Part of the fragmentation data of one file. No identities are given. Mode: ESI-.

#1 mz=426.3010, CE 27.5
{"peakList": [[58.0284, 82], [90.0167, 64], [147.0443, 377], [149.0593, 143], [164.0706, 763], [234.1346, 73], [363.8301, 69], [426.3005, 999]]}

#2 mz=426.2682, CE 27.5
{"peakList": [[59.0124, 36], [60.9739, 24], [63.9609, 61], [72.0078, 122], [74.0234, 72], [76.9689, 52], [77.0054, 27], [78.9575, 22], [79.9561, 51], [83.0492, 19], [86.0056, 109], [98.0603, 18], [100.0032, 19], [100.0392, 52], [139.0601, 19], [164.0378, 273], [206.0466, 25], [261.2223, 52], [304.2647, 94], [306.2452, 24], [318.2801, 308], [318.3168, 14], [319.2856, 40], [335.2465, 31], [362.2717, 84], [411.2449, 82], [426.2686, 999]]}

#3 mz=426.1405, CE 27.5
{"peakList": [[57.0331, 51], [58.0047, 59], [59.0125, 999], [71.0125, 985], [72.9918, 59], [73.0281, 156], [78.9576, 81], [83.0127, 75], [85.0282, 536], [87.0076, 121], [89.0231, 878], [95.0127, 52], [97.0283, 89], [99.0075, 103], [101.0233, 234], [113.0233, 646], [125.0233, 69], [131.0347, 316], [135.0443, 135], [143.0337, 106], [149.0445, 300], [158.9242, 47], [161.0445, 226], [191.0553, 68], [215.0554, 84], [233.0654, 47], [293.0878, 461], [426.1416, 218]]}

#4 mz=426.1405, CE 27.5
{"peakList": [[57.0332, 20], [58.0047, 44], [59.0125, 784], [69.0332, 81], [71.0125, 911], [72.9918, 44], [73.0282, 60], [81.0332, 33], [83.0126, 49], [85.0282, 124], [87.0075, 30], [89.0232, 999], [95.0126, 23], [97.0283, 87], [99.0074, 30], [101.0232, 150], [113.0233, 144], [119.0335, 36], [125.0234, 237], [131.0341, 231], [139.0392, 42], [143.0340, 29], [149.0446, 397], [175.0396, 22], [191.0552, 31], [215.0554, 34], [293.0878, 163]]}

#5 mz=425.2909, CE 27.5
{"peakList": [[57.0331, 10], [59.0124, 98], [61.9868, 22], [69.0332, 10], [71.0125, 24], [85.0283, 9], [96.9592, 15], [155.1068, 25], [165.1281, 10], [183.1383, 109], [193.1232, 14], [195.1382, 243], [196.1413, 27], [211.1332, 325], [212.1370, 25], [213.1490, 91], [237.1132, 20], [291.1959, 32], [309.2068, 35], [315.2696, 36], [333.2082, 15], [335.2208, 18], [341.2480, 11], [347.2239, 20], [359.2592, 34], [377.2692, 35], [407.2402, 17], [425.2910, 999]]}

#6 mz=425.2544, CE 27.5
{"peakList": [[59.0125, 999], [61.9869, 31], [71.0125, 28], [291.1965, 50], [309.2065, 58]]}

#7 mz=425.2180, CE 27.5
{"peakList": [[59.0125, 404], [61.9869, 38], [71.0125, 242], [72.9919, 73], [115.0026, 44], [153.1272, 29], [181.1225, 23], [197.1174, 26], [247.2066, 29], [291.1963, 217], [292.1996, 26], [309.2069, 999], [310.2102, 101], [335.2219, 54]]}

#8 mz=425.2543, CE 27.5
{"peakList": [[59.0125, 999], [61.9870, 29], [71.0124, 26], [291.1972, 47], [295.2267, 24], [309.2079, 87], [335.2232, 52]]}

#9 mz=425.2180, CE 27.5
{"peakList": [[59.0125, 21], [71.0125, 355], [72.9918, 103], [89.0230, 23], [115.0026, 152], [133.0134, 65], [155.1066, 29], [165.1275, 35], [181.1229, 22], [211.1328, 28], [247.2072, 30], [291.1967, 215], [292.2002, 27], [309.2070, 999], [310.2104, 123], [347.2219, 26], [389.2335, 24], [407.2071, 26]]}

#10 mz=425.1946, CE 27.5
{"peakList": [[59.0123, 620], [69.8916, 200], [69.8947, 999], [71.0125, 277], [75.0071, 482], [85.0282, 335], [209.0285, 247], [329.7342, 172], [425.1933, 818]]}

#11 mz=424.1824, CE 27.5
{"peakList": [[59.0126, 64], [61.9870, 999], [71.0126, 45]]}

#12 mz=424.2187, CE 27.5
{"peakList": [[59.0125, 999], [61.9870, 235]]}

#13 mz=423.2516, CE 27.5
{"peakList": [[78.9577, 125], [110.9841, 89], [167.0105, 107], [185.0213, 26], [255.2326, 999], [256.2363, 99], [423.2518, 171]]}

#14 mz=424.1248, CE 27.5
{"peakList": [[59.0125, 999], [60.0159, 33], [68.0128, 56], [71.0124, 60], [83.0135, 28], [83.0691, 27], [85.0281, 26], [87.0074, 917], [88.0393, 53], [110.0232, 37], [113.0235, 38], [138.9851, 25], [140.1574, 22], [147.0441, 54], [161.0447, 49], [175.2252, 27], [230.0657, 117], [339.3787, 27]]}

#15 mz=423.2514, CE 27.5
{"peakList": [[78.9577, 148], [110.9840, 94], [167.0106, 115], [185.0209, 27], [255.2326, 999], [256.2361, 88], [423.2511, 163]]}

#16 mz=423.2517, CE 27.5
{"peakList": [[78.9577, 788], [96.9684, 34], [110.9843, 66], [150.9798, 20], [152.9949, 999], [167.0102, 80], [171.0058, 27], [185.0210, 28], [255.2328, 826], [256.2360, 65], [423.2517, 274]]}

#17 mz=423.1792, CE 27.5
{"peakList": [[59.0126, 999], [61.9871, 349], [67.0854, 286], [71.0126, 613], [85.0284, 403], [87.0075, 357], [96.0385, 253], [98.9674, 289], [101.0234, 465], [118.9790, 354], [150.0312, 305], [165.0544, 373], [298.2560, 305], [423.1752, 503]]}

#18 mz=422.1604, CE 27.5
{"peakList": [[59.0124, 245], [71.0126, 118], [74.0234, 209], [85.0281, 97], [86.0235, 83], [87.0551, 70], [89.0234, 70], [99.0552, 161], [112.0392, 65], [128.0343, 466], [143.0453, 712], [145.0284, 72], [160.0063, 112], [179.0456, 129], [210.0876, 69], [254.0784, 157], [259.0208, 93], [260.0276, 76], [271.0251, 82], [272.0271, 122], [272.0897, 262], [273.0350, 96], [288.0660, 96], [301.0344, 106], [302.0381, 355], [306.0766, 999], [307.0795, 83], [332.0493, 213]]}

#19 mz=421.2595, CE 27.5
{"peakList": [[51.0682, 22], [59.0123, 53], [61.9869, 50], [69.0332, 39], [71.0126, 715], [78.9578, 57], [83.0125, 63], [85.0282, 173], [97.0282, 47], [99.0076, 61], [101.0239, 28], [109.9413, 20], [113.0234, 263], [125.0232, 156], [131.9642, 21], [152.9947, 64], [239.2648, 25], [277.2172, 999], [278.2199, 75], [345.2455, 25], [373.2375, 76]]}

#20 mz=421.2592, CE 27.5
{"peakList": [[57.0332, 23], [59.0124, 61], [78.9577, 77], [83.0488, 62], [85.0645, 29], [96.9684, 26], [97.0647, 32], [111.0799, 33], [123.0802, 20], [125.0962, 117], [127.0499, 54], [145.0606, 43], [171.1015, 204], [205.1591, 42], [211.1335, 56], [215.1431, 26], [231.1403, 25], [233.1546, 267], [234.1563, 23], [249.1489, 74], [257.1749, 23], [341.2479, 22], [375.2524, 25], [377.2708, 25], [385.2369, 45], [403.2491, 540], [404.2505, 109], [421.2598, 999]]}

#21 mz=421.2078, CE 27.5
{"peakList": [[55.0174, 29], [57.0332, 174], [59.0125, 75], [71.0125, 86], [72.9918, 21], [75.0074, 23], [83.0126, 85], [84.0203, 27], [85.0282, 999], [101.0232, 56], [111.0077, 312], [114.0549, 20], [129.0183, 530], [149.9949, 30], [161.0451, 45], [187.0242, 21], [205.0347, 325], [215.1647, 92], [223.0454, 53], [263.1287, 30], [313.0563, 33]]}

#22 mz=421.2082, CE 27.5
{"peakList": [[55.0175, 29], [57.0332, 157], [59.0125, 93], [71.0126, 90], [83.0126, 92], [85.0282, 999], [86.0317, 26], [101.0231, 57], [111.0076, 299], [129.0183, 523], [161.0444, 35], [205.0348, 344], [215.1647, 96], [223.0453, 56], [263.1290, 22], [313.0568, 29], [421.2045, 36]]}

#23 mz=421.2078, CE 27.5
{"peakList": [[55.0174, 29], [57.0332, 174], [59.0125, 75], [71.0125, 86], [72.9918, 21], [75.0074, 23], [83.0126, 85], [84.0203, 27], [85.0282, 999], [101.0232, 56], [111.0077, 312], [114.0549, 20], [129.0183, 530], [149.9949, 30], [161.0451, 45], [187.0242, 21], [205.0347, 325], [215.1647, 92], [223.0454, 53], [263.1287, 30], [313.0563, 33]]}

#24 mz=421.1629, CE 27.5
{"peakList": [[59.0125, 990], [61.9871, 86], [71.0125, 514], [73.0282, 279], [83.0126, 109], [85.0284, 343], [87.0078, 103], [87.0441, 125], [89.0232, 310], [101.0232, 317], [111.0078, 96], [113.0237, 111], [128.0343, 107], [129.0185, 134], [146.0810, 146], [187.0963, 85], [197.1179, 180], [199.0972, 307], [199.1332, 129], [205.0351, 97], [241.1074, 104], [259.1185, 138], [277.1223, 165], [301.0357, 149], [361.1503, 180], [377.1807, 719], [403.1670, 87], [421.1683, 999]]}

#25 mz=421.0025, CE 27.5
{"peakList": [[57.0332, 36], [67.0175, 25], [78.9577, 37], [85.0282, 185], [87.0075, 345], [96.9588, 71], [111.0076, 999], [112.0110, 27], [129.0182, 54], [142.9654, 52], [160.9761, 24], [173.0081, 44], [191.0190, 829], [192.0222, 23], [230.9825, 30]]}

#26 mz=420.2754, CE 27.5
{"peakList": [[121.0284, 999], [122.0317, 39], [420.2753, 543]]}

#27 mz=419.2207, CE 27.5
{"peakList": [[59.0125, 999], [61.9871, 570], [80.9639, 561], [87.0079, 621], [102.8661, 452], [105.1323, 361], [207.0415, 364], [212.1068, 536]]}

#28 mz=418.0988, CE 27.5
{"peakList": [[59.0125, 347], [61.9870, 999], [70.8995, 32], [71.0126, 59], [85.0281, 35], [101.0235, 38], [128.0340, 35], [161.0452, 20], [169.0320, 27], [209.0458, 22], [239.0559, 20], [269.1027, 33], [298.0458, 23], [327.0506, 33], [331.0854, 24], [357.0605, 28]]}

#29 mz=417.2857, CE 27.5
{"peakList": [[53.9291, 28], [59.0125, 304], [70.0291, 107], [71.0126, 253], [72.9916, 37], [73.0282, 46], [75.0075, 81], [77.9577, 27], [85.0284, 56], [89.0231, 86], [95.0122, 23], [101.0231, 80], [113.0232, 125], [211.0479, 23], [247.2675, 25], [255.2328, 999], [255.2599, 50], [256.2365, 112], [267.2329, 56], [269.2484, 627], [269.2779, 35], [270.2518, 69], [279.2332, 68], [297.2436, 105], [309.2428, 138], [313.2387, 73], [327.2533, 57], [379.8715, 25]]}

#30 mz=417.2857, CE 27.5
{"peakList": [[57.0333, 56], [59.0126, 477], [71.0125, 249], [71.0795, 104], [75.0073, 77], [89.0232, 165], [113.0230, 107], [163.1375, 58], [255.2327, 999], [256.2359, 101], [267.9167, 81], [269.2484, 424], [279.2329, 124], [281.2447, 74], [297.2437, 86], [309.0385, 63], [309.2431, 111], [382.2067, 65]]}

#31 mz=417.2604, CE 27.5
{"peakList": [[59.0125, 22], [61.9870, 999]]}

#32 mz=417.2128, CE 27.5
{"peakList": [[59.0125, 999]]}

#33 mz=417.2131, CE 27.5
{"peakList": [[59.0125, 804], [71.0125, 513], [72.9918, 92], [73.0281, 300], [75.0075, 31], [83.0125, 98], [85.0283, 123], [87.0076, 49], [89.0232, 172], [101.0232, 303], [113.0232, 113], [119.0341, 41], [152.0104, 32], [161.0448, 31], [171.1019, 43], [195.1384, 189], [213.1491, 85], [255.0658, 41], [311.0551, 38], [312.0586, 45], [313.0617, 140], [327.2172, 60], [337.2384, 34], [357.1914, 174], [375.2022, 364], [376.2049, 32], [399.2389, 224], [417.2076, 999]]}

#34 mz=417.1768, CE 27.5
{"peakList": [[55.0177, 26], [57.0331, 32], [59.0125, 999], [71.0125, 470], [72.9918, 23], [73.0282, 139], [83.0126, 67], [85.0282, 216], [89.0231, 42], [95.0127, 39], [97.0283, 20], [99.0075, 69], [101.0232, 322], [108.0207, 23], [113.0234, 214], [143.0339, 30], [152.0104, 36], [159.0288, 54], [161.0446, 532], [165.0910, 162], [205.0350, 31], [327.0506, 34], [357.1551, 326], [358.1575, 32], [417.1744, 52]]}

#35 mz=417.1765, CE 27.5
{"peakList": [[59.0125, 496], [61.9871, 83], [71.0123, 217], [72.9917, 185], [75.0075, 151], [83.0126, 81], [89.0231, 80], [99.0073, 192], [112.9868, 211], [115.0024, 163], [142.9975, 500], [152.0103, 83], [173.0082, 288], [174.0160, 999], [175.0230, 109], [193.1230, 128], [211.1331, 397], [221.1174, 163], [223.1333, 171], [263.1290, 119], [265.1089, 119], [267.1230, 200], [307.1182, 252], [325.1279, 117], [349.1267, 111], [367.1393, 990], [368.1415, 142], [385.1474, 81]]}

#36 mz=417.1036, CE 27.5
{"peakList": [[71.0126, 28], [85.0282, 23], [108.0205, 472], [109.0284, 204], [151.0392, 23], [152.0105, 951], [153.0157, 44], [241.0714, 31], [417.1036, 999]]}

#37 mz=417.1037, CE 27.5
{"peakList": [[71.0125, 21], [108.0205, 456], [109.0285, 196], [151.0390, 22], [152.0105, 999], [153.0152, 44], [163.0391, 24], [241.0710, 31], [417.1035, 696]]}

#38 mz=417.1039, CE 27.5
{"peakList": [[71.0125, 32], [96.9588, 27], [108.0206, 600], [109.0286, 233], [152.0106, 999], [153.0161, 49], [241.0714, 28], [343.0707, 22], [417.1038, 964]]}

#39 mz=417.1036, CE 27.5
{"peakList": [[71.0125, 21], [108.0205, 299], [109.0285, 176], [152.0105, 785], [153.0177, 55], [163.0392, 21], [417.1036, 999]]}

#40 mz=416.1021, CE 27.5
{"peakList": [[59.0125, 75], [71.0126, 54], [73.0282, 29], [78.9578, 28], [85.0285, 20], [101.0233, 32], [107.0490, 24], [120.0114, 41], [176.0708, 999], [177.0743, 60], [338.1241, 324], [339.1272, 26], [382.1142, 32], [416.1027, 127]]}

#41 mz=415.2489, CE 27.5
{"peakList": [[97.0283, 39], [151.0389, 109], [179.0702, 19], [180.0415, 22], [193.0497, 21], [194.0574, 29], [207.0655, 947], [208.0728, 273], [219.0656, 41], [221.0812, 58], [346.1794, 28], [415.2485, 999]]}

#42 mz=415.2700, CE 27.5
{"peakList": [[59.0125, 999], [61.9869, 35], [68.9966, 24], [96.9592, 92], [161.0233, 33], [163.1110, 26], [169.1228, 26], [173.0233, 36], [187.0390, 99], [189.0190, 58], [199.0387, 52], [201.0550, 39], [213.0541, 56], [215.0349, 34], [216.0781, 43], [227.0706, 73], [241.0875, 21], [242.0943, 26], [246.0891, 39], [253.0899, 24], [296.2292, 22], [343.2289, 22], [353.2116, 48], [371.2216, 76], [385.2018, 343], [386.2045, 48], [397.2017, 299], [398.2061, 58]]}

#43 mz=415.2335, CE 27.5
{"peakList": [[59.0125, 999], [71.0125, 46], [85.0281, 31], [101.0232, 30], [176.0708, 48]]}

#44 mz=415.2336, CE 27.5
{"peakList": [[59.0125, 999], [71.0125, 26], [267.0662, 52], [295.0611, 94], [325.0717, 22]]}

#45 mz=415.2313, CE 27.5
{"peakList": [[59.0125, 39], [74.9897, 68], [77.0053, 774], [147.0806, 21], [163.1122, 22], [267.0658, 57], [295.0610, 82], [309.2235, 20], [325.0714, 26], [337.2170, 999], [338.2204, 160], [415.2303, 131]]}

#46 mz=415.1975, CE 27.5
{"peakList": [[59.0125, 999]]}

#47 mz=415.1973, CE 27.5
{"peakList": [[59.0125, 999]]}

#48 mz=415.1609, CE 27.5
{"peakList": [[59.0125, 110], [71.0125, 92], [77.0383, 37], [85.0282, 38], [87.0074, 67], [115.0025, 217], [117.0334, 101], [121.0282, 32], [161.0236, 56], [163.0392, 30], [165.0185, 32], [171.1017, 43], [175.0240, 292], [209.1173, 48], [269.0456, 61], [281.0452, 110], [282.0511, 42], [283.0609, 741], [284.0646, 69], [295.0608, 89], [297.1339, 30], [311.0559, 999], [312.0595, 118], [315.1444, 70], [323.0559, 126], [327.0503, 32], [341.0665, 286], [397.0932, 32]]}

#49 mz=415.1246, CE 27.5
{"peakList": [[59.0125, 999], [151.0391, 208]]}

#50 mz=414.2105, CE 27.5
{"peakList": [[61.9870, 999], [329.2339, 39], [414.2103, 126]]}

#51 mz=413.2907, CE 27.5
{"peakList": [[50.9822, 43], [59.0125, 999], [69.3936, 45], [71.5095, 55], [91.6995, 45]]}

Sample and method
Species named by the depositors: Passiflora edulis
MS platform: Q Exactive
Study: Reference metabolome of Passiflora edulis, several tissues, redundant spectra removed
